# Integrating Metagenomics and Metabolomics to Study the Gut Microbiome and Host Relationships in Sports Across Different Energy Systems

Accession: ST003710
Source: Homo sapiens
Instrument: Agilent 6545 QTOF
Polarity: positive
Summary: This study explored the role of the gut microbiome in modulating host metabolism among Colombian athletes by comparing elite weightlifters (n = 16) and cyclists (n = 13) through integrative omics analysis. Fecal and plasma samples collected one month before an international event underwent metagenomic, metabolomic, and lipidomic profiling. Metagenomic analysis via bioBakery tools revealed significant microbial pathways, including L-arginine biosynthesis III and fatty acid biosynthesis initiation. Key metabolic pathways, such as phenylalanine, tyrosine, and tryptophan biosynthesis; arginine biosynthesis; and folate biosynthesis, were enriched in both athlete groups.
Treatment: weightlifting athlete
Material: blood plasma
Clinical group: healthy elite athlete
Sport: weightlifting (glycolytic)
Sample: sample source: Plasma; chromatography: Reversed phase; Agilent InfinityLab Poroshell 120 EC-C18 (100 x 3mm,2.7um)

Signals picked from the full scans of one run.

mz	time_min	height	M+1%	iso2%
541.386	15.56	1.5e3	-	-
718.633	15.56	1.4e3	-	-
718.581	15.58	6.2e3	-	-
468.421	15.58	5.0e3	-	-
764.596	15.58	2.4e3	-	-
533.382	15.58	2.4e3	-	-
789.678	15.58	2.3e3	-	-
725.658	15.58	2.2e3	-	-
803.544	15.58	2.1e3	-	-
707.541	15.58	1.8e3	-	-
840.640	15.58	1.8e3	-	-
501.395	15.59	5.5e3	35	-
405.374	15.59	4.4e3	-	-
740.558	15.59	2.4e3	-	-
184.111	15.59	2.2e3	-	-
121.029	15.59	1.7e3	-	-
499.402	15.61	2.1e3	-	-
489.356	15.61	2.0e3	-	-
825.651	15.61	1.7e3	-	-
309.280	15.61	1.6e3	-	-
399.251	15.61	1.5e3	-	-
563.424	15.61	1.4e3	-	-
561.414	15.63	7.7e3	-	-
447.346	15.63	4.4e3	-	-
223.170	15.63	2.9e3	-	-
431.388	15.63	2.9e3	-	-
504.413	15.63	2.2e3	-	-
104.107	15.63	1.9e3	-	-
441.319	15.63	1.8e3	-	-
163.148	15.64	2.2e3	-	-
824.615	15.64	2.1e3	-	-
826.541	15.64	2.0e3	-	-
822.599	15.66	3.8e3	-	-
336.327	15.66	2.9e3	-	-
550.630	15.66	2.7e3	-	-
841.490	15.66	2.2e3	-	-
789.556	15.66	1.8e3	-	-
898.459	15.66	1.7e3	-	-
831.633	15.66	1.6e3	-	-
850.611	15.66	1.3e3	-	-
304.334	15.66	1.3e3	-	-
537.414	15.68	4.9e3	-	-
821.590	15.68	4.4e3	-	-
391.357	15.68	2.4e3	-	-
849.654	15.68	1.4e3	-	-
862.501	15.69	2.7e3	58	-
62.929	15.69	2.6e3	-	-
724.588	15.69	1.9e3	-	-
779.576	15.69	1.6e3	-	-
754.566	15.71	2.8e3	-	-
872.550	15.71	1.8e3	-	-
920.466	15.71	1.6e3	-	-
619.492	15.73	7.9e3	44	-
820.586	15.73	7.5e3	-	-
899.498	15.73	2.9e3	-	-
403.359	15.73	2.2e3	-	-
770.516	15.73	2.0e3	-	-
910.512	15.73	1.7e3	-	-
775.639	15.73	1.7e3	-	-
117.091	15.73	1.6e3	-	-
352.340	15.73	1.6e3	-	-
816.695	15.73	1.4e3	-	-
564.439	15.76	6.7e3	43	-
855.704	15.76	2.3e3	-	-
517.390	15.76	2.0e3	-	-
792.670	15.76	1.6e3	-	-
578.488	15.76	1.5e3	-	-
410.348	15.76	1.3e3	-	-
430.383	15.77	6.4e3	-	-
795.518	15.77	2.1e3	-	-
829.682	15.77	1.6e3	-	-
747.571	15.79	3.6e3	-	-
823.511	15.79	3.1e3	-	-
730.580	15.79	2.7e3	-	-
791.626	15.79	2.0e3	-	-
726.618	15.79	1.9e3	-	-
721.591	15.79	1.6e3	-	-
507.345	15.81	4.5e3	-	-
177.112	15.81	2.0e3	-	-
801.620	15.81	1.8e3	-	-
900.500	15.81	1.7e3	-	-
608.463	15.81	1.4e3	-	-
539.432	15.82	7.6e3	-	-
405.373	15.82	7.6e3	-	-
767.620	15.82	2.7e3	-	-
772.524	15.82	2.0e3	-	-
716.521	15.82	1.9e3	-	-
788.033	15.82	1.5e3	-	-
821.590	15.84	4.3e3	-	-
59.049	15.84	4.1e3	-	-
223.170	15.84	3.0e3	-	-
740.567	15.84	2.0e3	-	-
768.677	15.84	1.8e3	-	-
55.055	15.84	1.7e3	-	-
393.323	15.84	1.4e3	-	-
577.387	15.86	3.8e3	-	-
720.589	15.86	3.6e3	-	-
254.250	15.86	3.2e3	-	-
595.352	15.86	2.4e3	-	-
543.402	15.86	1.8e3	-	-
